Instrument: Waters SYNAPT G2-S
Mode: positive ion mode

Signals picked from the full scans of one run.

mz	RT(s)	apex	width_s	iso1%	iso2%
894.593	333	4.4e2	7	-	-
695.795	333	3.8e2	4	-	-
761.132	333	3.5e2	4	-	-
775.378	333	3.1e2	6	-	-
174.013	333	3.1e2	24	-	-
667.333	333	2.8e2	5	-	-
695.781	333	2.2e2	11	-	-
217.958	333	2.1e2	5	-	-
782.637	334	1.2e3	5	-	-
695.681	334	7.0e2	5	-	-
894.450	334	6.0e2	7	-	-
750.369	334	5.3e2	6	-	-
195.088	334	3.0e2	38	-	-
761.250	334	2.7e2	9	-	-
696.016	334	2.6e2	6	-	-
241.068	334	2.6e2	10	-	-
192.947	334	2.4e2	13	-	-
893.880	334	2.3e2	13	-	-
778.555	335	1.0e3	4	-	-
894.158	335	9.7e2	5	-	-
778.386	335	6.0e2	6	-	-
893.869	335	5.4e2	10	-	-
243.121	335	5.3e2	13	-	-
695.570	335	4.9e2	8	139	-
893.728	335	3.7e2	11	-	-
783.014	335	3.4e2	9	-	-
1056.335	335	1.9e2	7	-	-
103.956	335	1.4e2	10	-	-
830.844	335	1.2e2	6	-	-
1043.016	336	6.7e2	5	-	-
870.004	336	4.8e2	8	-	-
194.120	336	3.6e2	21	-	-
782.894	336	2.4e2	13	-	-
100.932	336	1.7e2	8	-	-
271.152	337	7.6e2	7	-	-
894.011	337	6.5e2	8	-	-
675.121	337	3.9e2	9	-	-
280.098	337	3.1e2	31	-	-
110.009	337	2.4e2	43	-	-
230.890	337	2.2e2	9	-	-
867.291	338	2.1e2	10	-	-
187.127	338	2.0e2	24	-	-
190.934	338	1.9e2	13	-	-
237.221	338	1.8e2	14	-	-
857.706	338	1.7e2	13	-	-
782.629	339	4.3e2	7	-	-
347.203	339	3.8e2	9	-	-
421.239	339	3.2e2	5	-	-
101.940	339	1.8e2	8	-	-
782.256	341	4.0e2	7	-	-
759.372	341	3.8e2	7	-	-
296.015	341	2.1e2	11	-	-
850.284	342	2.6e2	8	-	-
867.440	342	2.0e2	6	-	-
182.081	342	1.8e2	6	-	-
284.057	343	1.4e3	4	-	-
180.034	343	1.3e3	3	-	-
245.031	343	1.3e3	4	-	-
273.102	343	1.2e3	4	-	-
413.266	343	7.9e2	7	-	-
291.048	343	5.5e2	6	-	-
311.010	343	1.4e2	7	-	-
283.049	344	2.8e3	4	-	-
208.086	344	2.6e3	4	-	-
254.097	344	2.5e3	4	-	-
198.034	344	2.3e3	4	-	-
287.092	344	1.8e3	4	-	-
303.063	344	1.6e3	3	-	-
302.056	344	1.5e3	4	-	-
279.093	344	1.3e3	178	-	-
231.081	344	8.3e2	4	-	-
259.075	344	8.2e2	5	-	-
286.058	344	7.6e2	4	-	-
155.987	344	6.5e2	4	-	-
247.028	344	6.4e2	5	-	-
194.118	344	6.1e2	18	-	-
301.074	344	5.2e2	6	-	-
629.313	345	2.8e3	3	-	-
591.357	345	2.7e3	3	-	-
512.577	345	2.2e3	4	80	-
744.254	345	1.7e2	11	-	-
179.064	346	3.1e2	27	-	-
199.181	346	2.9e2	60	-	-
845.403	348	7.4e2	5	-	-
195.912	348	4.8e2	34	-	-
230.889	348	3.6e2	4	-	-
261.131	348	3.1e2	30	-	-
239.089	348	3.1e2	18	-	-
114.971	348	2.4e2	22	-	-
245.078	348	2.2e2	19	-	-
867.426	348	2.0e2	6	-	-
274.092	349	4.5e2	21	-	-
145.030	349	2.8e2	8	-	-
163.039	349	1.9e2	6	-	-
681.354	349	1.7e2	4	-	-
284.055	349	1.6e2	6	-	-
130.967	349	1.3e2	10	-	-
185.115	350	3.1e3	8	-	-
111.970	350	2.5e2	6	-	-
214.917	351	5.3e2	5	-	-
391.230	351	3.3e2	7	-	-
765.402	352	1.2e3	3	-	-
986.239	353	5.9e2	10	-	-
114.067	353	2.6e2	7	-	-
271.085	354	9.2e2	5	-	-
136.038	354	3.4e2	15	-	-
819.968	355	2.2e3	4	-	-
820.110	357	2.5e3	5	-	-
1185.168	357	1.3e3	4	-	-
956.799	357	1.3e3	6	-	-
956.295	357	1.1e3	5	232	-
179.064	357	2.3e2	6	-	-
117.936	357	2.0e2	38	-	-
987.476	358	3.3e3	5	-	-
987.307	358	1.9e3	3	-	-
1149.607	358	1.1e3	9	-	-
985.376	359	1.1e3	10	-	-
930.783	359	1.1e3	5	-	-
152.071	359	8.0e2	78	-	-
1116.144	359	5.1e2	9	-	-
137.965	359	3.5e2	31	-	-
301.074	359	3.2e2	7	-	-
936.633	360	1.7e3	4	77	-
803.112	360	1.5e3	4	-	-
930.613	360	1.5e3	4	-	-
985.509	360	1.3e3	10	-	-
930.948	360	1.2e3	4	-	-
985.948	360	9.3e2	15	-	-
936.462	360	9.2e2	4	147	-
930.154	360	3.5e2	7	-	-
961.457	361	2.8e3	3	70	-
961.791	361	2.2e3	3	-	-
1153.952	361	1.3e3	4	-	-
1153.746	361	1.2e3	4	-	-
961.292	361	1.0e3	4	-	-
1153.343	361	9.1e2	4	-	-
237.169	361	8.1e2	15	-	-
1149.431	361	7.4e2	12	-	-
987.461	361	6.3e2	5	-	-
207.110	361	3.5e2	15	-	-
705.190	362	1.7e3	3	-	-
1149.596	362	8.0e2	12	-	-
992.829	362	5.2e2	8	-	-
1150.100	362	4.1e2	9	-	-
257.136	363	2.0e3	7	-	-
910.777	363	1.4e3	3	-	-
995.163	363	7.4e2	3	-	-
952.292	363	5.0e2	8	134	-
846.436	363	5.0e2	12	-	-
983.235	364	2.0e3	3	-	-
875.427	365	1.1e3	5	-	-
898.872	365	1.0e3	6	-	-
217.105	365	8.2e2	25	-	-
875.863	366	3.1e3	3	-	-
875.578	366	2.9e3	3	-	-
1021.175	366	2.9e3	4	171	-
875.721	366	2.9e3	3	-	-
1022.004	366	1.8e3	3	-	-
1021.007	366	1.5e3	3	-	-
914.335	366	1.2e3	6	-	-
952.741	366	8.7e2	6	-	-
857.462	366	8.2e2	5	-	-
1045.384	366	7.6e2	6	-	-
1050.683	366	7.5e2	5	113	-
170.097	366	6.5e2	12	-	-
1050.516	366	5.2e2	4	162	-
1048.509	366	4.0e2	5	-	-
1023.508	367	2.7e3	4	162	-
878.008	367	2.4e3	4	-	-
1044.813	367	1.8e3	5	-	-
876.153	367	1.6e3	4	-	-
1051.185	367	1.0e3	7	-	-
1018.678	367	7.9e2	16	-	-
1149.762	367	6.8e2	16	-	-
857.567	367	6.7e2	6	-	-
1044.953	368	1.6e3	5	-	-
985.366	368	1.1e3	19	-	-
1045.093	368	8.8e2	5	-	-
171.149	368	7.3e2	43	-	-
914.589	368	5.8e2	5	-	-
267.062	368	4.6e2	26	-	-
985.513	369	1.6e3	6	-	-
985.801	369	1.5e3	6	-	-
985.232	369	6.0e2	16	-	-
1015.508	369	4.3e2	9	-	-
1004.522	369	3.0e2	11	-	-
985.656	370	1.6e3	6	-	-
1149.609	370	7.4e2	7	-	-
194.118	371	5.8e2	12	-	-
211.064	371	5.5e2	5	-	-
141.984	371	4.4e2	15	-	-
1120.130	373	5.5e2	7	-	-
1048.012	373	4.8e2	10	-	-
104.071	374	2.1e3	26	-	-
1161.315	374	1.5e3	8	-	-
1165.186	374	1.4e3	5	-	-
232.990	374	8.3e2	7	-	-
1037.680	374	6.8e2	10	-	-
1160.877	375	3.2e3	6	-	-
1161.165	375	3.0e3	4	-	-
1160.733	375	2.8e3	4	-	-
1161.303	375	2.5e3	4	-	-
1016.143	375	2.1e3	5	-	-
1015.894	375	2.0e3	6	-	-
1059.347	375	1.8e3	10	-	-
1016.013	375	1.7e3	5	-	-
1164.884	375	1.6e3	8	-	-
1015.769	375	1.6e3	4	77	-
1160.588	375	1.2e3	5	106	-
1059.429	376	1.8e3	6	-	-
1161.449	376	1.6e3	8	-	-
237.171	376	1.1e3	23	-	-
1058.974	376	9.9e2	12	-	-
1059.616	376	8.0e2	8	-	-
217.956	376	3.8e2	23	-	-
1165.371	377	1.4e3	8	-	-
1165.469	377	1.3e3	4	-	-
171.120	377	6.4e2	9	-	-
1164.972	378	2.6e3	8	-	-
917.837	378	2.3e3	5	-	-
1059.248	378	2.0e3	7	-	-
1165.068	378	2.0e3	10	-	-
917.633	378	1.7e3	5	-	-
1059.335	378	1.5e3	12	-	-
918.032	378	1.5e3	5	-	-
917.434	378	1.4e3	5	-	-
1160.602	379	1.4e3	4	-	-
1164.775	379	1.1e3	11	154	-
1018.336	379	9.1e2	11	-	-
1018.167	379	7.1e2	7	162	-
1059.154	380	1.2e3	7	-	-
1020.841	380	1.1e3	6	-	-
1020.675	380	9.2e2	5	-	-
1138.359	381	1.3e3	4	-	-
691.760	381	1.2e3	4	-	-
1165.170	382	2.1e3	10	-	-
103.588	382	9.3e2	6	-	-
1011.759	384	1.3e3	13	-	-
139.988	384	1.0e3	45	-	-
1138.483	385	9.6e2	6	-	-
998.071	385	5.0e2	6	-	-
331.209	386	2.5e3	5	-	-
127.032	389	9.2e2	23	-	-
974.613	391	3.0e3	6	-	-
1114.196	481	1.8e3	16	-	-
1021.847	481	1.1e3	10	-	-
875.870	488	6.6e2	4	-	-
1113.009	491	7.9e2	7	-	-
141.959	492	7.1e2	31	-	-
1112.726	495	1.2e3	14	-	-
1112.824	496	1.7e3	18	-	-
1021.344	497	2.3e3	6	-	-
1113.189	497	1.3e3	7	-	-
1021.427	498	6.2e2	9	-	-
113.964	502	1.3e3	57	-	-
1112.544	503	6.1e2	12	-	-
1124.731	504	4.0e2	7	-	-
876.009	505	7.9e2	12	-	-
1022.007	506	9.6e2	6	-	-
1112.733	506	8.7e2	8	-	-
1020.259	506	7.1e2	10	-	-
1021.666	507	2.9e3	7	-	-
351.255	508	8.6e2	22	-	-
1021.192	509	7.0e2	10	-	-
1021.583	510	5.1e2	10	-	-
1114.278	511	5.0e2	8	-	-
1020.166	512	1.0e3	21	-	-
1021.503	512	9.7e2	14	-	-
1113.103	512	4.2e2	15	-	-
1112.550	513	6.2e2	8	-	-
875.870	514	6.6e2	7	-	-
1021.346	515	9.7e2	12	-	-
876.015	515	6.4e2	8	-	-
307.188	518	8.2e2	5	-	-
351.257	519	1.2e3	11	-	-
612.902	519	3.6e2	6	-	-
352.253	520	5.4e2	10	-	-
1113.859	520	5.2e2	8	-	-
700.955	520	4.9e2	5	-	-
778.553	520	4.2e2	8	-	-
656.927	520	3.4e2	10	-	-
173.079	521	3.4e2	5	-	-
941.701	522	7.6e2	14	-	-
171.120	523	4.4e2	18	-	-
1113.010	524	6.0e2	15	-	-
117.960	524	2.4e2	11	-	-
669.455	525	3.0e2	7	-	-
583.884	526	8.5e2	6	-	-
1021.519	526	6.5e2	41	-	-
625.431	526	6.3e2	7	-	-
603.414	526	5.8e2	7	-	-
875.733	526	5.6e2	8	-	-
941.773	526	3.0e2	5	-	-
537.378	527	7.5e2	7	-	-
627.906	527	6.5e2	8	47	-
217.105	527	4.4e2	48	-	-
647.440	527	3.7e2	6	-	-
586.357	527	2.7e2	9	-	-
581.403	528	8.5e2	6	49	-
561.869	528	7.1e2	10	90	-
520.321	528	6.5e2	8	-	-
572.890	528	5.7e2	6	-	-
605.896	528	5.4e2	10	61	-
495.830	528	5.0e2	9	-	-
876.009	528	4.3e2	12	-	-
539.856	529	9.6e2	7	62	-
517.841	529	9.1e2	7	46	-
559.391	529	7.0e2	9	49	-
515.365	529	5.6e2	11	79	-
462.825	529	5.6e2	9	-	-
506.853	529	5.1e2	5	-	-
727.499	529	5.0e2	4	-	-
498.812	529	4.4e2	8	-	-
649.922	529	4.0e2	14	93	-
625.935	529	3.4e2	7	-	-
553.356	529	1.8e2	6	-	-
484.841	530	7.0e2	7	-	-
451.802	530	4.6e2	3	-	-
537.882	530	4.2e2	10	-	-
683.470	530	2.5e2	11	-	-
125.986	531	7.6e2	56	-	-
685.950	531	5.9e2	9	-	-
103.075	531	4.7e2	6	-	-
707.962	531	3.8e2	10	-	-
841.550	531	3.6e2	8	-	-
664.435	531	3.5e2	8	-	-
144.992	531	3.4e2	34	-	-
569.855	531	3.3e2	8	-	-
885.574	531	2.4e2	6	-	-
359.240	532	1.5e3	5	-	-
473.818	532	6.8e2	7	-	-
493.353	532	6.0e2	10	-	-
836.594	532	5.2e2	14	57	-
641.926	532	4.6e2	9	-	-
494.321	534	1.5e3	7	-	-
476.294	534	5.9e2	10	-	-
753.500	534	5.3e2	6	-	-
661.456	534	3.6e2	7	-	-
496.331	534	3.5e2	9	-	-
813.500	534	2.0e2	7	-	-
284.294	535	1.7e3	3	-	-
113.964	535	1.0e3	29	-	-
792.561	535	7.8e2	9	41	-
797.521	535	4.8e2	13	-	-
622.387	535	4.0e2	9	-	-
666.407	535	3.3e2	9	-	-
744.977	535	2.6e2	12	-	-
748.541	536	8.1e2	7	39	-
698.476	536	7.2e2	7	117	-
704.511	536	6.1e2	9	-	-
711.420	536	3.8e2	4	-	-
474.321	536	3.3e2	7	-	-
666.441	536	2.3e2	10	-	-
548.337	536	2.1e2	6	-	-
656.927	537	1.5e3	8	91	-
654.450	537	1.3e3	9	40	-
632.937	537	1.1e3	4	-	-
676.465	537	1.1e3	9	88	-
700.953	537	8.9e2	6	64	-
720.489	537	5.6e2	10	-	-
668.465	537	4.6e2	13	-	-
681.418	537	3.6e2	10	-	-
686.928	537	3.5e2	9	-	-
679.438	537	2.8e2	12	-	-
678.940	538	1.1e3	6	71	-
104.071	538	2.7e2	16	-	-
626.904	538	2.1e2	5	-	-
588.413	539	2.3e3	8	19	-
612.906	539	2.1e3	3	83	-
610.426	539	1.9e3	8	55	-
512.332	539	1.6e3	4	-	-
634.916	539	1.5e3	9	93	-
593.367	539	1.0e3	8	53	-
623.923	539	7.2e2	7	47	-
664.912	539	5.5e2	8	-	-
659.408	539	5.0e2	9	67	-
709.471	539	5.0e2	8	-	-
645.938	539	4.9e2	8	71	-
621.886	539	3.7e2	7	-	-
753.486	539	2.5e2	12	-	-
590.890	540	2.7e3	7	56	-
632.437	540	1.7e3	8	63	-
557.887	540	1.4e3	7	46	-
579.899	540	9.5e2	9	77	-
654.952	540	9.4e2	10	57	-
615.381	540	8.2e2	7	67	-
637.395	540	7.1e2	8	83	-
642.904	540	6.7e2	11	53	-
598.878	540	6.7e2	9	-	-
601.356	540	6.2e2	9	-	-
623.365	540	6.2e2	7	-	-
604.388	540	5.1e2	9	-	-
582.379	540	4.2e2	9	-	-
593.397	540	4.1e2	6	-	-
660.490	540	3.4e2	8	-	-
667.950	540	3.0e2	12	-	-
546.864	541	2.6e3	8	54	-
612.902	541	2.1e3	8	82	-
266.639	541	1.9e3	4	-	-
535.876	541	1.1e3	11	69	-
